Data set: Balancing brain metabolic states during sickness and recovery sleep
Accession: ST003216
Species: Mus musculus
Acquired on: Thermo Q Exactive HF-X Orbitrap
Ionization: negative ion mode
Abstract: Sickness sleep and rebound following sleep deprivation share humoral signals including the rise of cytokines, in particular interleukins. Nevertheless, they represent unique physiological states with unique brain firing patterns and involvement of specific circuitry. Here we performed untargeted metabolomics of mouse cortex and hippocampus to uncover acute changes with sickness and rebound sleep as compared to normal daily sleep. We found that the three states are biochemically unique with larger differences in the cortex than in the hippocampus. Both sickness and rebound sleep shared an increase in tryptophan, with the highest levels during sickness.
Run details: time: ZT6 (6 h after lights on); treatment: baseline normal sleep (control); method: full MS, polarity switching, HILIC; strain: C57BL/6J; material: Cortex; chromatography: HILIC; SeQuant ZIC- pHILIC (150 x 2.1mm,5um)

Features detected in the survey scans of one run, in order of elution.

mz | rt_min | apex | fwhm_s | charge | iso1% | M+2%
195.051 | 7.86 | 2.0e6 | 12 | 1 | 7 | -
175.025 | 7.86 | 8.6e5 | 10 | - | - | -
99.009 | 7.86 | 6.0e5 | 44 | - | - | -
217.003 | 7.86 | 2.9e5 | 18 | - | - | -
94.991 | 7.88 | 3.9e5 | 9 | - | - | -
390.981 | 7.88 | 2.9e5 | 101 | - | - | -
111.009 | 7.91 | 1.5e6 | 5 | - | - | -
157.037 | 7.91 | 6.8e5 | 10 | - | - | -
121.029 | 7.95 | 4.5e6 | 19 | - | - | -
87.009 | 7.95 | 4.0e6 | 24 | - | - | -
165.040 | 7.95 | 1.5e6 | 27 | - | - | -
166.993 | 7.95 | 1.3e6 | 5 | - | - | -
85.029 | 7.95 | 9.6e5 | 9 | 1 | 5 | -
383.047 | 7.95 | 9.5e5 | 35 | 1 | 16 | -
76.970 | 7.95 | 8.6e5 | 27 | - | - | -
363.023 | 7.95 | 3.8e5 | 9 | - | - | -
181.072 | 7.97 | 3.8e6 | 10 | 1 | 6 | -
175.025 | 7.97 | 1.9e6 | 7 | - | - | -
94.990 | 7.99 | 5.2e5 | 18 | - | - | -
83.014 | 7.99 | 3.1e5 | 64 | - | - | -
143.108 | 8.01 | 3.4e6 | 23 | - | - | -
156.946 | 8.01 | 9.3e5 | 16 | - | - | -
173.093 | 8.01 | 8.7e5 | 9 | 1 | 6 | -
138.020 | 8.03 | 4.1e6 | 16 | - | - | -
87.045 | 8.03 | 3.5e6 | 27 | - | - | -
148.033 | 8.03 | 3.6e5 | 56 | - | - | -
226.996 | 8.05 | 4.7e5 | 6 | - | - | -
132.057 | 8.05 | 2.9e5 | 8 | - | - | -
99.009 | 8.06 | 6.7e5 | 14 | - | - | -
182.964 | 8.08 | 7.8e5 | 17 | - | - | -
617.205 | 8.08 | 4.1e5 | 7 | 1 | 19 | -
519.186 | 8.08 | 3.4e5 | 10 | 1 | 20 | -
170.046 | 8.08 | 3.0e5 | 11 | - | - | -
219.175 | 8.10 | 3.6e6 | 16 | - | - | -
165.040 | 8.10 | 2.4e6 | 14 | 1 | 5 | -
209.030 | 8.10 | 2.0e6 | 70 | - | - | -
89.024 | 8.10 | 1.4e6 | 9 | - | - | -
290.088 | 8.10 | 8.7e5 | 9 | 1 | 10 | -
401.057 | 8.10 | 7.3e5 | 27 | 1 | 13 | -
500.126 | 8.10 | 5.4e5 | 10 | 1 | 25 | -
320.092 | 8.10 | 2.9e5 | 9 | - | - | -
333.050 | 8.12 | 2.8e5 | 12 | - | - | -
111.009 | 8.14 | 1.7e6 | 19 | 1 | 7 | -
112.988 | 8.16 | 5.6e5 | 42 | - | - | -
174.957 | 8.18 | 3.1e6 | 23 | - | - | -
115.004 | 8.18 | 6.7e5 | 6 | - | - | -
116.928 | 8.20 | 1.3e6 | 5 | - | - | -
194.906 | 8.20 | 6.3e5 | 5 | - | - | -
105.936 | 8.20 | 3.5e5 | 70 | - | - | -
156.946 | 8.21 | 9.8e5 | 5 | - | - | -
190.036 | 8.21 | 5.0e5 | 52 | - | - | -
89.024 | 8.23 | 1.4e6 | 31 | - | - | -
96.969 | 8.25 | 1.8e6 | 16 | - | - | -
111.009 | 8.25 | 1.8e6 | 15 | - | - | -
234.923 | 8.25 | 5.8e5 | 45 | - | - | -
101.061 | 8.27 | 4.5e6 | 19 | - | - | -
367.051 | 8.27 | 4.5e6 | 17 | - | - | -
174.957 | 8.27 | 3.5e6 | 6 | - | - | -
143.108 | 8.27 | 3.5e6 | 25 | - | - | -
129.092 | 8.27 | 2.7e6 | 17 | - | - | -
175.043 | 8.27 | 1.4e6 | 4 | - | - | -
93.001 | 8.27 | 9.3e5 | 129 | - | - | -
175.005 | 8.27 | 6.8e5 | 4 | - | - | -
78.959 | 8.27 | 6.1e5 | 7 | - | - | -
365.036 | 8.27 | 6.1e5 | 13 | - | - | -
356.976 | 8.27 | 6.0e5 | 13 | 1 | 11 | -
175.019 | 8.29 | 1.6e6 | 8 | - | - | -
99.009 | 8.29 | 6.3e5 | 16 | - | - | -
362.103 | 8.29 | 4.7e5 | 19 | 1 | 14 | -
423.095 | 8.29 | 3.8e5 | 10 | - | - | -
373.039 | 8.31 | 2.0e6 | 8 | 1 | 25 | -
175.030 | 8.31 | 7.3e5 | 11 | - | - | -
386.112 | 8.31 | 6.7e5 | 10 | - | - | -
175.017 | 8.31 | 6.6e5 | 10 | - | - | -
174.899 | 8.31 | 5.8e5 | 87 | - | - | -
71.014 | 8.31 | 5.3e5 | 10 | - | - | -
389.013 | 8.31 | 2.8e5 | 8 | - | - | -
115.003 | 8.33 | 4.5e6 | 7 | - | - | -
175.007 | 8.33 | 9.8e5 | 6 | 1 | 12 | -
76.970 | 8.33 | 7.6e5 | 8 | - | - | -
172.901 | 8.33 | 7.5e5 | 12 | - | - | -
372.031 | 8.33 | 4.5e5 | 8 | - | - | -
201.021 | 8.33 | 3.6e5 | 12 | - | - | -
385.062 | 8.35 | 4.1e6 | 16 | 1 | 13 | 2
84.009 | 8.35 | 1.5e6 | 21 | - | - | -
253.002 | 8.35 | 1.4e6 | 9 | 1 | 5 | -
156.946 | 8.35 | 1.2e6 | 11 | - | - | -
350.049 | 8.35 | 1.1e6 | 10 | - | - | -
348.933 | 8.35 | 8.6e5 | 10 | 1 | 9 | 98
113.024 | 8.35 | 6.3e5 | 15 | - | - | -
437.020 | 8.35 | 5.0e5 | 8 | - | - | -
234.991 | 8.35 | 4.3e5 | 10 | - | - | -
73.029 | 8.36 | 2.4e6 | 13 | - | - | -
358.046 | 8.36 | 2.1e6 | 12 | 1 | 15 | 52
166.994 | 8.36 | 1.3e6 | 40 | - | - | -
421.079 | 8.36 | 9.6e5 | 10 | - | - | -
322.021 | 8.36 | 8.5e5 | 6 | - | - | -
375.037 | 8.36 | 7.9e5 | 13 | - | - | -
393.048 | 8.36 | 6.4e5 | 12 | - | - | -
368.055 | 8.36 | 6.3e5 | 15 | 1 | 24 | -
278.998 | 8.36 | 5.4e5 | 19 | - | - | -
257.007 | 8.36 | 4.9e5 | 10 | - | - | -
321.013 | 8.36 | 3.8e5 | 7 | - | - | -
157.123 | 8.38 | 4.7e6 | 31 | - | - | -
93.034 | 8.38 | 4.5e6 | 21 | - | - | -
118.051 | 8.38 | 4.0e6 | 10 | 1 | 4 | -
87.045 | 8.38 | 3.7e6 | 8 | - | - | -
271.004 | 8.38 | 1.9e6 | 7 | - | - | -
123.061 | 8.38 | 1.6e6 | 9 | - | - | -
335.095 | 8.38 | 1.5e6 | 7 | 1 | 12 | 13
135.030 | 8.38 | 1.1e6 | 12 | - | - | -
115.040 | 8.38 | 1.1e6 | 124 | - | - | -
199.170 | 8.38 | 1.0e6 | 201 | - | - | -
182.964 | 8.38 | 9.2e5 | 132 | - | - | -
79.957 | 8.38 | 9.1e5 | 6 | - | - | -
171.006 | 8.40 | 4.2e5 | 7 | - | - | -
149.023 | 8.40 | 2.9e5 | 8 | - | - | -
101.061 | 8.42 | 4.7e6 | 4 | - | - | -
147.030 | 8.42 | 4.3e6 | 9 | - | - | -
175.044 | 8.42 | 9.3e5 | 6 | - | - | -
299.053 | 8.42 | 8.5e5 | 10 | - | - | -
134.047 | 8.44 | 4.5e5 | 45 | - | - | -
126.011 | 8.46 | 2.5e6 | 4 | - | - | -
124.018 | 8.46 | 2.5e6 | 6 | - | - | -
123.995 | 8.48 | 3.3e6 | 7 | - | - | -
105.056 | 8.48 | 6.4e5 | 89 | - | - | -
78.959 | 8.50 | 1.3e6 | 10 | - | - | -
874.096 | 8.50 | 6.8e5 | 11 | 1 | 47 | 29
94.990 | 8.50 | 2.8e5 | 13 | - | - | -
124.010 | 8.51 | 4.4e6 | 10 | - | - | -
126.011 | 8.51 | 4.1e6 | 4 | - | - | -
123.997 | 8.51 | 3.8e6 | 9 | - | - | -
499.051 | 8.51 | 2.6e6 | 13 | 1 | 9 | 17
624.066 | 8.51 | 9.4e5 | 13 | 1 | 19 | -
123.982 | 8.51 | 8.3e5 | 4 | - | - | -
749.081 | 8.51 | 7.2e5 | 12 | - | - | -
123.606 | 8.51 | 4.7e5 | 11 | - | - | -
124.410 | 8.51 | 4.6e5 | 12 | - | - | -
250.021 | 8.51 | 3.9e5 | 10 | - | - | -
751.077 | 8.51 | 3.0e5 | 8 | - | - | -
124.013 | 8.53 | 1.1e6 | 6 | - | - | -
124.032 | 8.53 | 9.9e5 | 8 | - | - | -
106.981 | 8.53 | 6.8e5 | 11 | - | - | -
81.953 | 8.53 | 6.4e5 | 8 | - | - | -
80.965 | 8.53 | 3.7e5 | 17 | - | - | -
316.034 | 8.53 | 3.5e5 | 13 | - | - | -
121.029 | 8.55 | 4.6e6 | 27 | - | - | -
96.969 | 8.55 | 1.9e6 | 7 | - | - | -
125.004 | 8.57 | 2.1e6 | 11 | - | - | -
111.947 | 8.57 | 1.9e6 | 10 | - | - | -
506.124 | 8.57 | 9.7e5 | 10 | - | - | -
254.034 | 8.57 | 4.7e5 | 13 | - | - | -
230.019 | 8.57 | 4.1e5 | 9 | - | - | -
93.034 | 8.59 | 4.2e6 | 22 | - | - | -
219.175 | 8.59 | 3.7e6 | 27 | - | - | -
87.045 | 8.59 | 3.7e6 | 13 | - | - | -
78.959 | 8.59 | 2.8e6 | 7 | - | - | -
181.027 | 8.59 | 1.1e6 | 9 | - | - | -
631.140 | 8.59 | 6.8e5 | 8 | 1 | 24 | -
167.011 | 8.59 | 5.1e5 | 9 | - | - | -
756.155 | 8.59 | 3.9e5 | 7 | - | - | -
226.048 | 8.61 | 3.8e6 | 8 | 1 | 5 | -
124.018 | 8.61 | 3.4e6 | 9 | - | - | -
124.010 | 8.61 | 2.8e6 | 13 | - | - | -
96.969 | 8.61 | 2.1e6 | 3 | - | - | -
152.996 | 8.61 | 1.1e6 | 10 | - | - | -
125.001 | 8.61 | 1.1e6 | 9 | - | - | -
242.080 | 8.61 | 6.9e5 | 11 | - | - | -
428.109 | 8.61 | 3.0e5 | 8 | - | - | -
129.019 | 8.63 | 3.6e6 | 3 | - | - | -
96.977 | 8.63 | 5.6e5 | 54 | - | - | -
157.123 | 8.64 | 4.4e6 | 15 | - | - | -
112.051 | 8.64 | 1.4e6 | 63 | - | - | -
304.070 | 8.64 | 3.2e5 | 9 | - | - | -
143.108 | 8.66 | 3.6e6 | 4 | - | - | -
96.969 | 8.66 | 2.1e6 | 33 | - | - | -
76.970 | 8.66 | 7.5e5 | 11 | - | - | -
431.091 | 8.66 | 3.0e5 | 6 | - | - | -
471.070 | 8.68 | 3.5e6 | 6 | 1 | 12 | -
387.165 | 8.68 | 2.1e6 | 7 | 1 | 13 | -
195.051 | 8.68 | 1.2e6 | 13 | - | - | -
603.158 | 8.68 | 2.9e5 | 6 | - | - | -
129.019 | 8.70 | 3.7e6 | 16 | - | - | -
131.065 | 8.70 | 3.2e6 | 4 | - | - | -
101.061 | 8.72 | 4.5e6 | 17 | - | - | -
129.092 | 8.72 | 2.4e6 | 7 | - | - | -
125.018 | 8.72 | 7.1e5 | 8 | - | - | -
202.072 | 8.72 | 5.7e5 | 11 | - | - | -
346.000 | 8.72 | 5.4e5 | 12 | - | - | -
94.990 | 8.72 | 2.9e5 | 27 | - | - | -
92.047 | 8.74 | 8.9e5 | 10 | - | - | -
347.053 | 8.76 | 4.1e6 | 9 | - | - | -
138.019 | 8.76 | 4.1e6 | 25 | - | - | -
84.009 | 8.76 | 1.5e6 | 7 | - | - | -
131.059 | 8.76 | 1.4e6 | 9 | - | - | -
392.201 | 8.76 | 1.3e6 | 7 | 1 | 14 | -
477.125 | 8.76 | 1.1e6 | 8 | 1 | 10 | -
283.113 | 8.76 | 5.0e5 | 11 | - | - | -
145.050 | 8.76 | 4.3e5 | 13 | - | - | -
135.045 | 8.76 | 3.3e5 | 176 | - | - | -
654.340 | 8.76 | 3.1e5 | 8 | - | - | -
121.029 | 8.77 | 4.4e6 | 6 | - | - | -
87.045 | 8.77 | 3.5e6 | 21 | - | - | -
219.175 | 8.77 | 3.5e6 | 10 | - | - | -
693.119 | 8.77 | 3.2e6 | 10 | 1 | 23 | 7
86.515 | 8.77 | 2.1e6 | 9 | - | - | -
86.516 | 8.77 | 1.8e6 | 9 | - | - | -
608.195 | 8.77 | 9.4e5 | 9 | 1 | 19 | -
96.020 | 8.77 | 7.0e5 | 9 | - | - | -
341.150 | 8.77 | 4.8e5 | 12 | - | - | -
739.265 | 8.77 | 3.1e5 | 8 | - | - | -
138.020 | 8.79 | 3.5e6 | 6 | - | - | -
143.108 | 8.79 | 3.4e6 | 4 | - | - | -
80.975 | 8.79 | 1.1e6 | 30 | - | - | -
249.055 | 8.79 | 3.0e5 | 10 | - | - | -
346.046 | 8.81 | 1.5e6 | 10 | - | - | -
152.534 | 8.81 | 1.2e6 | 3 | - | - | -
424.033 | 8.81 | 5.7e5 | 12 | - | - | -
253.130 | 8.81 | 4.3e5 | 9 | - | - | -
458.048 | 8.83 | 3.6e5 | 7 | - | - | -
499.107 | 8.83 | 3.3e5 | 10 | - | - | -
78.959 | 8.85 | 3.0e6 | 9 | - | - | -
161.045 | 8.85 | 2.7e6 | 4 | - | - | -
89.044 | 8.85 | 1.5e6 | 4 | - | - | -
76.970 | 8.85 | 5.8e5 | 4 | - | - | -
121.029 | 8.87 | 4.0e6 | 4 | - | - | -
80.975 | 8.87 | 1.7e6 | 4 | - | - | -
76.520 | 8.87 | 1.4e6 | 4 | - | - | -
653.140 | 8.89 | 2.7e6 | 7 | 1 | 21 | 4
418.069 | 8.89 | 4.4e5 | 8 | - | - | -
302.099 | 8.89 | 4.1e5 | 8 | - | - | -
431.091 | 8.90 | 7.4e5 | 10 | - | - | -
306.089 | 8.90 | 6.9e5 | 13 | - | - | -
129.541 | 8.92 | 4.5e5 | 10 | - | - | -
306.060 | 8.92 | 4.0e5 | 10 | - | - | -
135.541 | 8.92 | 3.7e5 | 8 | - | - | -
161.045 | 8.94 | 4.5e6 | 6 | 1 | 6 | -
127.051 | 8.94 | 4.4e6 | 4 | - | - | -
80.975 | 8.94 | 3.6e6 | 7 | - | - | -
307.074 | 8.94 | 2.3e6 | 10 | - | - | -
153.532 | 8.94 | 1.0e6 | 9 | - | - | -
210.088 | 8.94 | 8.5e5 | 9 | - | - | -
76.970 | 8.94 | 6.1e5 | 8 | - | - | -
969.187 | 8.94 | 5.9e5 | 8 | 1 | 42 | -
260.089 | 8.94 | 3.5e5 | 10 | - | - | -
197.057 | 8.94 | 3.1e5 | 9 | - | - | -
286.060 | 8.94 | 2.9e5 | 11 | - | - | -
219.175 | 8.96 | 3.7e6 | 38 | - | - | -
613.160 | 8.96 | 3.1e6 | 8 | 1 | 24 | 8
76.520 | 8.96 | 2.5e6 | 9 | - | - | -
76.521 | 8.96 | 2.3e6 | 8 | - | - | -
288.066 | 8.96 | 1.7e6 | 10 | 1 | 9 | -
89.024 | 8.96 | 1.5e6 | 13 | - | - | -
254.078 | 8.96 | 1.2e6 | 10 | 1 | 15 | -
388.058 | 8.96 | 1.0e6 | 8 | - | - | -
228.099 | 8.96 | 9.1e5 | 10 | 1 | 12 | -
218.067 | 8.96 | 7.0e5 | 8 | - | - | -
143.046 | 8.96 | 6.0e5 | 10 | - | - | -
160.007 | 8.96 | 5.9e5 | 9 | - | - | -
635.143 | 8.96 | 5.3e5 | 8 | - | - | -
177.034 | 8.96 | 4.5e5 | 10 | - | - | -
482.040 | 8.96 | 4.1e5 | 10 | - | - | -
99.045 | 8.96 | 4.0e5 | 15 | - | - | -
76.771 | 8.96 | 3.2e5 | 10 | - | - | -
80.975 | 8.98 | 3.3e6 | 7 | - | - | -
328.058 | 8.98 | 1.4e6 | 12 | 1 | 14 | -
227.044 | 8.98 | 6.3e5 | 7 | - | - | -
121.041 | 8.98 | 5.9e5 | 14 | - | - | -
172.901 | 8.98 | 4.5e5 | 32 | - | - | -
116.928 | 8.98 | 3.8e5 | 27 | - | - | -
808.172 | 8.98 | 3.1e5 | 6 | - | - | -
93.034 | 9.00 | 4.5e6 | 23 | - | - | -
101.061 | 9.00 | 4.2e6 | 13 | - | - | -
121.029 | 9.00 | 4.1e6 | 9 | - | - | -
138.019 | 9.00 | 3.9e6 | 19 | - | - | -
174.956 | 9.00 | 3.3e6 | 13 | - | - | -
153.036 | 9.00 | 2.7e6 | 9 | - | - | -
101.072 | 9.00 | 8.5e5 | 9 | - | - | -
291.131 | 9.00 | 8.1e5 | 6 | - | - | -
167.044 | 9.00 | 4.3e5 | 8 | - | - | -
174.899 | 9.02 | 4.6e5 | 27 | - | - | -
125.035 | 9.02 | 4.4e5 | 9 | - | - | -
107.025 | 9.02 | 4.0e5 | 8 | - | - | -
314.097 | 9.02 | 3.2e5 | 8 | - | - | -
648.193 | 9.03 | 9.5e5 | 8 | 1 | 21 | -
146.031 | 9.05 | 4.3e6 | 8 | 1 | 6 | -
146.040 | 9.05 | 1.7e6 | 6 | - | - | -
146.040 | 9.05 | 1.1e6 | 6 | - | - | -
146.034 | 9.05 | 6.2e5 | 8 | - | - | -
144.067 | 9.05 | 5.6e5 | 8 | - | - | -
145.533 | 9.05 | 4.0e5 | 10 | - | - | -
146.561 | 9.05 | 3.7e5 | 10 | - | - | -
670.175 | 9.05 | 3.4e5 | 7 | - | - | -
87.045 | 9.07 | 4.0e6 | 12 | - | - | -
131.046 | 9.07 | 2.0e6 | 10 | - | - | -
174.041 | 9.07 | 1.5e6 | 64 | - | - | -
263.009 | 9.07 | 1.1e6 | 9 | - | - | -
89.024 | 9.07 | 9.8e5 | 6 | - | - | -
315.081 | 9.07 | 9.5e5 | 11 | - | - | -
466.123 | 9.07 | 7.3e5 | 9 | - | - | -
357.133 | 9.07 | 4.6e5 | 10 | - | - | -
245.971 | 9.07 | 4.3e5 | 7 | - | - | -
688.172 | 9.07 | 3.1e5 | 11 | - | - | -
147.043 | 9.09 | 2.3e6 | 9 | 1 | 11 | -
231.062 | 9.09 | 1.5e6 | 8 | - | - | -
85.278 | 9.09 | 1.3e6 | 9 | - | - | -
85.279 | 9.09 | 1.1e6 | 9 | - | - | -
510.143 | 9.09 | 9.2e5 | 9 | 1 | 28 | -
293.099 | 9.09 | 8.4e5 | 9 | - | - | -
235.170 | 9.09 | 5.4e5 | 461 | - | - | -
131.001 | 9.09 | 5.1e5 | 8 | - | - | -
530.172 | 9.09 | 4.0e5 | 8 | - | - | -
496.147 | 9.09 | 4.0e5 | 8 | - | - | -
349.018 | 9.09 | 3.1e5 | 7 | - | - | -
100.040 | 9.09 | 3.0e5 | 30 | - | - | -
213.186 | 9.09 | 2.8e5 | 29 | - | - | -
683.225 | 9.11 | 1.9e6 | 7 | 1 | 28 | 8
168.028 | 9.11 | 7.0e5 | 11 | - | - | -
113.024 | 9.11 | 6.8e5 | 22 | - | - | -
122.042 | 9.11 | 4.8e5 | 8 | - | - | -
494.175 | 9.11 | 4.5e5 | 8 | - | - | -
517.072 | 9.11 | 3.9e5 | 11 | - | - | -
107.066 | 9.11 | 3.5e5 | 10 | - | - | -
122.043 | 9.11 | 3.5e5 | 8 | - | - | -
515.017 | 9.11 | 3.2e5 | 12 | - | - | -
207.014 | 9.11 | 3.0e5 | 14 | - | - | -
365.135 | 9.13 | 4.7e5 | 10 | - | - | -
102.048 | 9.13 | 3.6e5 | 11 | - | - | -
128.046 | 9.13 | 3.4e5 | 12 | - | - | -
102.058 | 9.13 | 3.2e5 | 8 | - | - | -
387.114 | 9.13 | 2.9e5 | 8 | - | - | -
93.034 | 9.15 | 4.2e6 | 9 | - | - | -
228.028 | 9.15 | 3.5e6 | 3 | - | - | -
439.085 | 9.15 | 6.9e5 | 10 | - | - | -
341.126 | 9.15 | 4.0e5 | 8 | - | - | -
517.015 | 9.15 | 3.4e5 | 9 | - | - | -
101.061 | 9.16 | 4.4e6 | 17 | - | - | -
143.108 | 9.16 | 3.4e6 | 22 | - | - | -
162.956 | 9.16 | 2.3e6 | 3 | - | - | -
501.068 | 9.16 | 2.1e6 | 6 | 1 | 14 | -
261.073 | 9.16 | 8.9e5 | 9 | - | - | -
151.040 | 9.16 | 7.6e5 | 185 | - | - | -
98.025 | 9.16 | 5.6e5 | 49 | - | - | -
105.774 | 9.16 | 5.3e5 | 7 | - | - | -
765.208 | 9.16 | 5.2e5 | 6 | 1 | 32 | -
204.051 | 9.16 | 4.8e5 | 7 | - | - | -
250.010 | 9.16 | 4.7e5 | 4 | - | - | -
105.775 | 9.16 | 3.9e5 | 6 | - | - | -
671.229 | 9.16 | 3.7e5 | 4 | - | - | -
382.550 | 9.16 | 3.6e5 | 8 | - | - | -
156.946 | 9.18 | 1.7e6 | 39 | - | - | -
101.024 | 9.18 | 1.2e6 | 101 | - | - | -
516.157 | 9.18 | 1.2e6 | 6 | 1 | 25 | -
89.024 | 9.18 | 1.1e6 | 21 | - | - | -
178.054 | 9.18 | 1.0e6 | 3 | - | - | -
76.970 | 9.18 | 7.9e5 | 28 | - | - | -
606.157 | 9.18 | 7.9e5 | 6 | - | - | -
236.929 | 9.18 | 6.4e5 | 10 | - | - | -
125.024 | 9.18 | 5.5e5 | 17 | - | - | -
329.112 | 9.18 | 4.5e5 | 7 | - | - | -
483.058 | 9.18 | 4.2e5 | 7 | - | - | -
509.053 | 9.18 | 3.0e5 | 6 | - | - | -
133.087 | 9.18 | 2.9e5 | 119 | - | - | -
465.047 | 9.18 | 2.8e5 | 4 | - | - | -
158.952 | 9.20 | 3.5e6 | 10 | - | - | -
505.073 | 9.20 | 8.7e5 | 4 | - | - | -
292.062 | 9.20 | 5.3e5 | 11 | - | - | -
82.979 | 9.20 | 4.7e5 | 10 | - | - | -
388.058 | 9.20 | 3.7e5 | 9 | - | - | -
214.048 | 9.22 | 4.4e6 | 3 | - | - | -
96.969 | 9.22 | 4.4e6 | 16 | - | - | -
132.030 | 9.22 | 4.3e6 | 3 | - | - | -
129.092 | 9.22 | 2.8e6 | 38 | - | - | -
152.012 | 9.22 | 1.0e6 | 9 | - | - | -
95.962 | 9.22 | 8.4e5 | 11 | - | - | -
184.938 | 9.22 | 6.0e5 | 8 | - | - | -
346.022 | 9.22 | 5.7e5 | 6 | - | - | -
428.004 | 9.22 | 4.4e5 | 6 | - | - | -
254.698 | 9.22 | 3.6e5 | 10 | - | - | -
114.019 | 9.24 | 3.0e6 | 4 | - | - | -
264.040 | 9.24 | 1.9e6 | 6 | - | - | -
115.003 | 9.24 | 1.7e6 | 4 | - | - | -
122.985 | 9.24 | 1.0e6 | 9 | - | - | -
286.895 | 9.24 | 7.3e5 | 7 | - | - | -
244.938 | 9.24 | 6.1e5 | 7 | - | - | -
80.969 | 9.24 | 5.4e5 | 11 | - | - | -
157.123 | 9.26 | 4.6e6 | 10 | - | - | -
121.029 | 9.26 | 4.3e6 | 20 | - | - | -
222.923 | 9.26 | 3.3e6 | 9 | - | - | -
204.913 | 9.26 | 1.3e6 | 9 | - | - | -
282.890 | 9.26 | 6.3e5 | 8 | - | - | -
343.057 | 9.26 | 5.2e5 | 14 | - | - | -
278.004 | 9.26 | 3.6e5 | 12 | - | - | -
175.038 | 9.28 | 4.2e6 | 4 | 1 | 9 | -
256.023 | 9.28 | 3.7e6 | 8 | 1 | 6 | -
180.900 | 9.28 | 1.3e6 | 11 | - | - | -
296.030 | 9.28 | 1.0e6 | 10 | - | - | -
174.081 | 9.28 | 9.6e5 | 6 | - | - | -
170.997 | 9.28 | 3.1e5 | 18 | - | - | -
104.035 | 9.29 | 4.0e6 | 4 | - | - | -
